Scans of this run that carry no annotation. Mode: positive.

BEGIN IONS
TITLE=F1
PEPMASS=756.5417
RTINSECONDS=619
97.070 2
135.092 1
147.090 1
161.110 1
184.052 2
203.162 2
256.116 2
274.128 2
275.132 1
292.139 1
294.301 2
302.123 2
303.125 1
311.260 1
320.137 10
361.266 7
362.268 5
383.355 2
392.286 1
447.287 1
472.261 2
496.295 2
497.297 1
498.308 2
499.307 1
501.319 2
584.398 6
644.416 9
645.416 2
696.519 11
697.525 4
752.538 5
753.542 32
754.548 8
754.622 3
756.541 100
END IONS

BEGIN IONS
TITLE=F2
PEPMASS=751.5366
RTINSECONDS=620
93.038 2
105.038 2
119.055 2
121.072 2
129.028 1
133.074 2
135.090 2
147.091 2
157.078 2
175.124 2
184.049 2
203.161 4
269.211 3
287.225 2
294.300 3
307.287 7
311.248 1
313.264 2
320.137 2
361.264 33
362.270 7
383.355 2
384.364 2
392.285 11
393.288 3
469.271 2
495.291 5
497.305 12
498.307 3
611.539 4
644.413 2
689.501 2
696.519 3
748.546 5
749.553 13
751.537 100
END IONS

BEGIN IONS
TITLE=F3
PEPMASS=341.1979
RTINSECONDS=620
159.096 4
209.062 4
296.314 4
339.127 4
339.181 20
341.199 100
END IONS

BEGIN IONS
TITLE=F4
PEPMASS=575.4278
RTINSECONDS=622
105.040 1
161.109 1
191.007 1
323.186 1
351.169 4
352.169 1
463.298 23
464.304 8
465.301 1
572.449 1
572.506 1
573.447 3
573.521 2
575.427 100
END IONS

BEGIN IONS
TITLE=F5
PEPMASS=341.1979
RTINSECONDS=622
135.052 5
193.061 4
297.319 5
298.266 4
339.183 20
341.197 100
END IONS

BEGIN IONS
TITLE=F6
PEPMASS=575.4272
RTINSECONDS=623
351.168 4
352.170 1
463.298 22
464.300 7
465.304 1
573.455 1
573.519 1
575.427 100
END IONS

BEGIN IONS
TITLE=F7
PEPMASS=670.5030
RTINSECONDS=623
95.054 1
97.069 1
109.069 1
121.072 1
123.088 1
135.091 1
147.091 2
147.988 1
149.107 1
159.093 1
161.109 2
163.123 1
175.125 1
187.127 1
201.144 1
203.160 1
210.165 1
255.193 1
381.345 2
382.341 1
383.360 1
416.251 1
428.235 1
429.243 1
446.246 7
447.250 2
542.487 1
558.375 19
559.380 7
560.378 2
611.468 1
656.522 1
667.529 3
668.521 3
668.581 3
670.502 100
END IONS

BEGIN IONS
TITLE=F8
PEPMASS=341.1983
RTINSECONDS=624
99.024 3
124.083 3
131.059 3
143.059 4
171.099 4
183.038 6
209.058 5
339.186 17
341.198 100
END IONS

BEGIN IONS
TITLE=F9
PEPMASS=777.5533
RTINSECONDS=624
83.051 1
97.070 2
104.079 1
120.939 5
135.092 1
145.973 1
163.985 11
184.053 4
198.129 1
203.158 1
210.167 3
239.218 1
307.288 4
313.262 1
337.262 1
381.339 1
383.360 2
401.125 1
463.219 4
497.305 13
498.315 3
521.304 7
522.311 2
633.528 5
634.523 3
651.528 2
652.538 1
731.501 11
732.503 10
733.507 3
773.623 1
774.545 16
774.632 3
775.547 10
775.626 4
777.554 100
END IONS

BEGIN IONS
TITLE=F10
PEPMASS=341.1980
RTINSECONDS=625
133.080 5
281.253 4
285.209 3
339.138 3
339.180 27
341.197 100
END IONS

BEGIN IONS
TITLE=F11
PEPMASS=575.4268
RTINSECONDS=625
109.068 3
123.053 2
147.095 4
155.080 2
166.068 2
179.120 4
182.073 4
195.087 3
213.151 4
233.144 2
237.095 3
247.186 2
281.239 2
283.192 2
290.233 2
301.208 3
317.196 2
319.203 3
323.189 7
323.280 4
325.203 2
341.201 3
351.167 14
377.250 3
419.354 2
463.236 2
463.302 18
464.302 9
510.425 2
548.491 3
572.435 3
572.500 36
573.320 3
573.451 22
573.508 33
575.426 100
END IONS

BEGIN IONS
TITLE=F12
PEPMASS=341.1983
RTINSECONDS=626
79.019 4
81.039 3
97.071 3
107.052 3
121.073 3
143.058 4
145.075 3
339.184 14
341.199 100
END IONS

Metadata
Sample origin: Sarcophyton trocheliophorum
Instrument: maXis
Sample: material: soft coral crude extract; setting: Short Drop-Off; latitude and longitude as deposited: 7.27 N, 134.53 E; method: C18 reverse phase, ESI positive, maXis; extract: dichloromethane-methanol (1:1)
Data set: Sarcophyton coral samples from Palau
